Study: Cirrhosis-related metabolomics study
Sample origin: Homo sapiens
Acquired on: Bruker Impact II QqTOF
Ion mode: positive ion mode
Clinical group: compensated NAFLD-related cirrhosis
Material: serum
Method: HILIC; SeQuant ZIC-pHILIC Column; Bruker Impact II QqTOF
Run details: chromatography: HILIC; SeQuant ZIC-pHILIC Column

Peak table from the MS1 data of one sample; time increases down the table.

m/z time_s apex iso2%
147.119 1954 8.0e2 -
115.078 1954 6.3e2 -
283.233 1956 7.7e2 -
216.130 1956 5.5e2 -
162.083 1956 4.9e2 -
73.068 1957 7.4e2 -
124.044 1958 6.9e2 -
251.195 1958 6.2e2 -
500.977 1958 4.1e2 -
262.259 1959 5.2e2 -
393.247 1959 5.0e2 -
312.306 1959 4.4e2 -
109.106 1960 4.8e2 -
376.349 1961 6.7e2 -
229.206 1961 6.4e2 -
113.065 1962 8.0e2 -
137.077 1964 7.8e2 -
347.204 1964 7.7e2 -
428.281 1964 5.0e2 -
136.067 1964 8.0e2 -
314.277 1964 7.7e2 -
185.160 1964 4.9e2 -
664.468 1965 7.3e2 -
181.078 1965 5.0e2 -
227.172 1967 5.8e2 -
251.995 1967 5.1e2 -
312.210 1967 4.5e2 -
420.340 1968 7.3e2 -
696.936 1968 5.7e2 -
352.185 1968 4.7e2 -
723.949 1969 6.3e2 -
115.091 1969 5.2e2 -
628.385 1970 7.4e2 -
251.192 1971 6.8e2 -
155.113 1971 5.7e2 -
314.278 1971 5.1e2 -
403.101 1972 1.1e3 -
166.103 1972 6.0e2 -
127.082 1972 4.3e2 -
89.064 1975 5.9e2 -
348.320 1975 5.8e2 -
368.075 1977 9.0e2 -
364.055 1977 7.0e2 -
239.157 1977 5.1e2 -
388.261 1977 4.2e2 -
153.072 1980 6.2e2 -
339.351 1980 6.1e2 -
172.139 1982 6.9e2 -
328.291 1982 3.9e2 -
152.087 1982 7.0e2 -
663.464 1984 1.2e3 -
628.376 1984 6.2e2 -
102.133 1985 9.8e2 -
314.279 1985 6.5e2 -
128.087 1985 7.1e2 -
216.131 1987 5.0e2 -
241.186 1987 4.3e2 -
282.106 1987 1.1e3 -
110.065 1988 5.7e2 -
393.250 1988 4.6e2 -
394.163 1988 3.4e2 -
344.236 1990 7.6e2 -
117.096 1990 5.6e2 -
388.261 1990 4.4e2 -
329.219 1990 7.8e2 -
426.220 1990 5.5e2 -
152.087 1990 4.7e2 -
70.069 1990 3.5e2 -
419.326 1992 6.3e2 -
241.186 1992 5.9e2 -
348.319 1992 5.3e2 -
244.197 1995 6.1e2 -
124.044 1995 5.7e2 -
339.353 1995 5.6e2 -
345.211 1995 5.3e2 -
376.351 1995 7.7e2 -
269.218 1995 6.3e2 -
313.282 1995 5.2e2 -
115.075 1997 7.6e2 -
113.076 1997 5.0e2 -
199.103 1997 4.7e2 -
216.129 1997 4.6e2 -
255.239 1997 6.7e2 -
241.224 1997 5.0e2 -
723.952 1997 4.6e2 -
119.093 1998 9.1e2 -
211.174 2001 6.8e2 -
185.159 2001 5.3e2 -
159.071 2001 9.1e2 -
311.266 2001 5.5e2 -
314.156 2003 6.2e2 -
493.164 2003 3.7e2 -
345.213 2004 6.0e2 -
433.249 2006 9.0e2 -
347.205 2009 9.2e2 -
314.277 2009 6.5e2 -
393.249 2009 5.4e2 -
210.094 2010 8.8e2 -
628.384 2010 8.6e2 -
696.939 2010 5.0e2 -
435.259 2010 4.7e2 -
110.065 2011 6.9e2 -
664.462 2011 5.8e2 -
426.220 2011 4.3e2 -
340.042 2012 8.6e2 -
388.264 2012 4.1e2 -
147.118 2013 7.2e2 -
360.325 2013 4.9e2 -
376.348 2014 7.6e2 -
132.126 2014 4.9e2 -
100.080 2014 4.9e2 -
144.988 2015 6.2e2 -
128.087 2017 7.5e2 -
132.071 2017 4.7e2 -
251.192 2019 6.4e2 -
166.104 2019 6.3e2 -
664.471 2019 6.2e2 -
348.320 2019 4.8e2 -
150.096 2019 3.8e2 -
240.061 2019 9.1e2 -
325.283 2019 5.0e2 -
171.108 2021 3.9e2 -
143.087 2021 6.1e2 -
391.290 2021 5.2e2 -
229.206 2023 7.5e2 -
344.235 2023 6.7e2 -
420.340 2025 7.7e2 -
168.077 2025 5.6e2 -
286.246 2025 4.1e2 -
244.197 2026 5.8e2 -
311.265 2027 6.7e2 -
435.257 2028 4.3e2 -
325.315 2029 6.9e2 -
172.140 2029 7.2e2 -
89.076 2029 7.0e2 -
399.257 2031 4.3e2 -
124.045 2032 6.1e2 -
251.191 2032 5.0e2 -
329.218 2033 1.0e3 -
123.086 2033 7.4e2 -
382.090 2033 6.9e2 -
126.072 2033 5.2e2 -
391.295 2033 4.8e2 -
73.068 2036 5.9e2 -
244.197 2036 5.8e2 -
229.205 2036 5.2e2 -
312.211 2037 4.7e2 -
129.108 2038 5.1e2 -
89.064 2040 7.1e2 -
101.064 2040 5.7e2 -
339.353 2041 8.2e2 -
251.995 2041 6.0e2 -
128.087 2041 6.1e2 -
168.076 2041 5.7e2 -
155.112 2041 5.0e2 -
199.140 2041 4.7e2 -
240.060 2044 8.5e2 -
344.238 2044 5.4e2 -
419.324 2044 4.7e2 -
97.070 2044 3.8e2 -
115.075 2045 9.4e2 -
216.131 2045 5.2e2 -
239.155 2046 6.6e2 -
166.102 2046 6.4e2 -
144.988 2046 5.9e2 -
115.092 2046 6.5e2 -
283.234 2050 5.5e2 -
723.951 2050 5.2e2 -
378.096 2050 4.4e2 -
137.076 2050 7.6e2 -
73.068 2050 6.2e2 -
127.081 2050 5.6e2 -
109.106 2050 4.3e2 -
181.078 2054 6.2e2 -
311.266 2054 5.0e2 -
286.243 2054 4.2e2 -
211.176 2055 8.1e2 -
168.078 2055 6.9e2 -
314.278 2055 6.0e2 -
696.935 2055 4.0e2 -
123.087 2057 4.7e2 -
110.065 2057 4.7e2 -
100.080 2057 4.2e2 -
347.204 2059 9.1e2 -
255.201 2059 5.4e2 -
269.219 2060 8.5e2 -
133.110 2061 7.8e2 -
311.264 2061 4.3e2 -
144.988 2061 5.7e2 -
309.235 2064 5.9e2 -
388.262 2064 4.2e2 -
416.224 2065 1.3e3 -
433.251 2065 9.6e2 -
345.212 2065 7.0e2 -
89.064 2065 7.3e2 -
163.138 2065 5.8e2 -
391.292 2065 4.9e2 -
147.119 2066 7.6e2 -
226.081 2066 5.5e2 -
314.280 2067 5.9e2 -
113.075 2067 4.9e2 -
723.938 2067 3.3e2 -
113.064 2067 8.7e2 -
244.198 2067 6.7e2 -
181.079 2067 5.3e2 -
150.097 2067 3.8e2 -
300.262 2070 4.5e2 -
393.249 2070 4.0e2 -
128.087 2070 8.3e2 -
251.192 2073 7.7e2 -
664.466 2073 7.9e2 -
255.203 2073 5.2e2 -
171.107 2075 5.2e2 -
239.156 2075 4.9e2 -
123.087 2075 6.6e2 -
283.234 2075 6.2e2 -
561.322 2076 5.1e2 -
110.065 2079 7.2e2 -
325.282 2079 6.1e2 -
113.076 2079 5.0e2 -
391.293 2082 5.6e2 -
137.077 2082 6.0e2 -
664.461 2083 7.3e2 -
211.175 2083 6.4e2 -
132.126 2083 3.6e2 -
382.091 2084 7.4e2 -
305.195 2084 4.4e2 -
172.139 2085 5.6e2 -
241.222 2085 5.5e2 -
193.152 2085 4.6e2 -
226.187 2085 3.6e2 -
227.207 2085 4.0e2 -
101.065 2087 5.5e2 -
378.095 2088 4.5e2 -
255.201 2090 5.0e2 -
399.258 2090 4.4e2 -
